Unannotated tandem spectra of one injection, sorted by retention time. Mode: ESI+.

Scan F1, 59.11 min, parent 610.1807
147.065 47, 149.044 139, 221.084 312, 239.094 83, 266.998 123, 281.050 204, 285.009 200, 299.061 128, 344.976 32, 355.069 999
400.983 157, 415.036 102, 418.994 43

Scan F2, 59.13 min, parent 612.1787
147.065 32, 149.044 112, 221.084 251, 222.084 68, 223.080 97, 239.094 65, 241.091 33, 264.268 74, 266.998 35, 281.050 123
282.051 55, 283.047 106, 285.009 68, 287.005 47, 299.061 78, 300.061 33, 301.059 61, 307.298 35, 355.069 603, 356.070 373
357.066 999, 400.982 30, 402.981 96, 415.035 36, 416.037 30, 417.034 128, 420.993 31, 491.052 56, 555.394 42

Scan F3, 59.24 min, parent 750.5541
184.123 139, 185.157 78, 186.142 44, 271.218 42, 361.282 251, 364.379 469, 366.261 36, 387.321 234, 390.345 856, 412.500 43
441.416 66, 510.330 54, 532.823 30, 577.649 50, 605.591 44, 606.928 66, 607.621 519, 608.694 370, 609.625 999, 651.666 84
652.555 47, 663.605 751, 664.648 68, 693.972 49, 694.682 47, 707.689 636, 732.661 375, 733.625 92

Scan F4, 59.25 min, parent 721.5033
184.073 999, 185.076 164, 551.333 47, 581.538 161, 607.388 53

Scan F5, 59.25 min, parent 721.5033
184.030 569, 185.093 103, 579.601 100, 580.580 437, 581.528 999, 607.645 31, 663.560 595

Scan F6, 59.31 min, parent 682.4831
189.187 31, 269.138 31, 298.325 39, 310.254 76, 325.200 49, 349.425 53, 396.387 48, 409.292 73, 411.407 57, 438.910 34
479.433 33, 535.489 69, 542.342 51, 549.663 112, 583.499 35, 593.600 34, 626.651 91, 627.298 34, 646.767 52, 647.854 44
657.579 35, 664.646 253, 665.628 999

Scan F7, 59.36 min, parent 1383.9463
361.400 60, 391.311 36, 524.387 38, 527.090 67, 665.356 82, 723.899 100, 730.276 54, 753.686 33, 788.874 99, 803.001 58
815.657 43, 816.915 43, 817.740 57, 819.035 35, 821.115 51, 911.795 77, 993.840 46, 1020.949 999, 1021.954 352, 1127.763 59
1183.055 339, 1183.993 130, 1329.969 53, 1377.613 40

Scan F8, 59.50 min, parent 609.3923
440.205 75, 441.208 97, 495.265 47, 496.268 456, 497.270 999, 552.330 155, 553.333 662, 609.395 110

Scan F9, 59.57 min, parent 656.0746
143.084 88, 145.185 269, 157.091 86, 171.126 84, 173.123 162, 175.176 121, 177.095 115, 185.153 91, 187.175 169, 199.160 115
201.112 216, 203.168 350, 213.174 100, 215.166 225, 229.245 135, 243.292 89, 255.246 102, 259.281 98, 262.208 86, 273.284 93
297.367 219, 315.329 203, 341.305 915, 342.382 112, 353.264 96, 367.336 270, 371.322 999, 372.275 216, 567.713 114, 581.563 192
595.753 90, 599.522 196, 600.565 115, 637.666 769, 638.665 503, 639.636 154

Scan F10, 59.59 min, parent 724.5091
311.315 702, 361.306 205, 364.292 999, 605.691 40, 663.634 108, 664.524 91, 665.495 275, 681.649 54, 705.689 41, 706.651 187
707.595 62

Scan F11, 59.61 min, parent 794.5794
120.966 35, 132.138 435, 164.008 61, 184.073 999, 631.563 63, 653.547 210

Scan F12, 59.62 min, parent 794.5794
184.039 207, 404.348 53, 405.365 55, 406.233 41, 613.631 54, 652.701 37, 653.651 999, 734.558 39, 735.616 45, 751.532 214
776.592 36

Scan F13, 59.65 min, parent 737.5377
184.113 119, 266.311 136, 283.238 35, 284.306 45, 295.319 32, 368.367 36, 465.509 32, 466.415 49, 506.544 63, 548.730 46
552.602 111, 596.618 32, 608.392 44, 639.516 65, 663.506 496, 664.495 999, 681.630 49, 702.828 41, 718.649 67, 719.596 33
720.642 85

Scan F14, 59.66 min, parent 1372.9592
327.288 51, 637.438 39, 682.978 36, 683.661 38, 698.473 66, 763.939 49, 788.679 934, 789.752 999, 870.607 34, 937.772 35
945.783 79, 1006.968 82, 1009.404 39, 1048.006 39, 1169.607 142, 1170.258 60, 1260.506 39

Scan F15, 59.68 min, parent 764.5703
184.073 806, 185.068 204, 186.060 53, 378.274 72, 387.469 33, 404.313 83, 508.736 31, 579.577 999, 584.779 117, 663.457 139
721.625 39, 746.634 70, 764.568 37

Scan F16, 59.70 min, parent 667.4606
440.208 31, 441.207 121, 442.211 226, 443.214 101, 496.265 87, 497.271 446, 498.273 999, 499.276 784, 553.332 127, 554.337 361
555.339 480, 610.400 34, 611.400 116

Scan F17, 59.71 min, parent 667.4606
554.456 85, 555.454 105, 609.507 48, 610.503 376, 611.457 999

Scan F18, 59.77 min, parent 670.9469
233.223 79, 234.165 89, 283.276 224, 284.345 498, 285.287 79, 295.235 71, 296.208 234, 313.315 188, 340.192 85, 353.226 87
387.466 118, 418.752 125, 419.719 104, 425.391 92, 502.413 85, 509.565 90, 523.544 153, 524.405 173, 530.396 199, 537.690 121
556.347 104, 557.503 77, 596.465 93, 597.653 76, 607.468 140, 612.646 116, 613.922 369, 614.600 685, 615.531 209, 624.739 107
629.030 109, 635.106 130, 638.003 112, 652.830 999, 653.531 940, 654.428 569

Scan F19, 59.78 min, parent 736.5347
124.999 36, 184.073 999, 185.076 239, 186.077 111, 227.200 213, 228.203 99, 266.283 616, 292.300 47, 294.314 200, 295.317 44
495.260 85, 551.327 127, 607.390 56

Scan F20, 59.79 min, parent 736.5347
184.061 582, 185.112 168, 186.158 48, 227.276 276, 228.237 142, 266.282 322, 294.268 115, 312.359 46, 465.548 32, 491.395 34
551.555 162, 594.896 33, 595.605 115, 607.314 47, 663.482 999, 701.685 64, 707.128 37, 718.083 41, 718.826 98, 719.611 77

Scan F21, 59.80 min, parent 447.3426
85.109 250, 99.109 214, 141.109 771, 149.092 61, 289.118 999, 307.168 346

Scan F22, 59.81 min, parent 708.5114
495.264 176, 551.327 677, 607.389 999, 663.451 531

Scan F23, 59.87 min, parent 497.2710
383.140 23, 384.143 90, 385.146 71, 439.202 41, 440.205 343, 441.208 434, 497.270 999

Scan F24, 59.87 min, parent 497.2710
384.197 44, 439.351 141, 440.317 999, 441.221 500

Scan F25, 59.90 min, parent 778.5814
387.327 295, 392.345 999, 418.355 35, 637.602 42, 760.641 154

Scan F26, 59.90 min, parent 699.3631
323.360 794, 324.403 297, 325.363 483, 340.093 128, 341.052 75, 342.031 183, 679.917 37, 680.725 49, 681.894 523, 682.575 999

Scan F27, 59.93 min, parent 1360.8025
712.305 69, 730.397 162, 731.537 119, 776.913 71, 994.824 741, 995.833 829, 996.934 999, 1023.956 61, 1156.984 799, 1157.949 635
1158.876 526

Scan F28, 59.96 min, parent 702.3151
118.930 10, 278.097 10, 311.258 21, 313.273 106, 337.658 9, 339.288 185, 364.257 41, 369.276 11, 390.271 14, 413.456 10
439.808 10, 447.778 12, 485.980 12, 495.223 15, 527.613 11, 563.260 13, 702.320 999

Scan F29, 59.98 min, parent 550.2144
95.085 40, 147.065 95, 149.044 255, 207.032 126, 221.084 999, 225.042 280, 239.094 288, 264.268 101, 265.271 102, 266.284 40
281.050 240, 295.102 341, 299.061 157, 355.069 95, 369.121 227, 532.545 47

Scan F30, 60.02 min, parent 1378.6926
531.304 191, 601.464 581, 659.782 540, 663.640 115, 768.727 207, 795.047 366, 810.907 999, 811.585 421, 812.587 349, 813.898 469
815.372 335, 1013.297 293, 1018.040 305, 1049.635 152, 1174.892 203, 1176.982 560, 1223.157 201, 1223.944 357, 1247.217 367, 1258.908 276

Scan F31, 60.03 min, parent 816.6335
184.083 999, 185.056 282, 186.042 97, 432.414 64, 631.639 362, 798.747 31

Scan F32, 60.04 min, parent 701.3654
305.369 136, 306.380 96, 323.375 255, 324.372 439, 325.321 661, 326.356 146, 327.348 32, 341.267 37, 342.086 223, 343.055 114
344.087 55, 584.731 52, 641.765 54, 643.720 79, 645.568 133, 665.713 33, 682.649 227, 683.923 879, 684.554 999

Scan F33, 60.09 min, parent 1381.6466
495.403 40, 568.514 69, 665.598 43, 749.652 39, 784.531 47, 788.116 40, 788.800 56, 795.928 31, 797.195 91, 798.775 999
799.844 43, 812.874 41, 813.664 46, 814.764 766, 815.767 208, 816.942 34, 831.845 44, 1015.939 43, 1016.786 157, 1122.991 71
1178.133 139, 1179.001 37, 1209.079 31, 1253.288 36, 1334.291 41

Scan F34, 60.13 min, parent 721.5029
184.067 999, 185.135 106, 580.580 92, 665.674 49, 702.703 60, 703.683 109, 704.739 174

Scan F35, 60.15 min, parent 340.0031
104.068 157, 121.087 86, 123.136 71, 131.053 81, 139.181 36, 185.239 49, 186.233 39, 212.105 31, 219.007 403, 229.891 30
247.283 53, 263.017 331, 266.322 72, 276.049 999, 283.290 84, 284.273 44, 322.252 129, 323.354 84

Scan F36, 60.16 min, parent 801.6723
184.116 999, 185.096 222, 186.079 84, 650.682 30, 660.734 44, 757.655 77, 758.613 106, 782.950 38, 783.821 186

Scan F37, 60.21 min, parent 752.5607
361.233 208, 364.220 155, 389.338 75, 390.269 31, 392.277 999, 611.631 34, 734.500 185

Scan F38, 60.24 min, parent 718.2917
184.019 769, 364.320 47, 378.237 57, 379.238 77, 380.304 63, 392.313 36, 393.299 42, 405.347 33, 478.448 39, 577.558 999
610.762 31, 662.499 49, 699.638 151, 700.648 208

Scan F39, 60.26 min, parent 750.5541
184.130 432, 185.077 151, 195.099 63, 309.059 66, 311.232 42, 328.357 62, 340.234 162, 353.025 48, 361.415 172, 364.361 476
387.300 316, 390.326 612, 392.451 97, 396.444 83, 499.223 38, 534.953 45, 561.609 49, 563.851 43, 565.655 131, 577.722 33
607.649 146, 608.844 48, 609.777 261, 618.888 96, 625.904 126, 627.646 78, 638.556 83, 658.652 40, 661.798 119, 663.509 999
664.691 58, 707.235 61, 716.054 77, 731.642 47, 732.818 457, 733.821 168

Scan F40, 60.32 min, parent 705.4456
184.073 999, 185.077 150, 277.238 44, 304.195 52, 509.262 53, 544.436 52, 630.701 66, 658.899 48

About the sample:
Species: Homo sapiens
Acquired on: LTQ Orbitrap Velos
Extract: MPLEx chloroform phase (lipids)
Material: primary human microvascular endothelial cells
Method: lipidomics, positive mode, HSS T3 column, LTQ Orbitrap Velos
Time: 36 h
Treatment: mock infection
Project: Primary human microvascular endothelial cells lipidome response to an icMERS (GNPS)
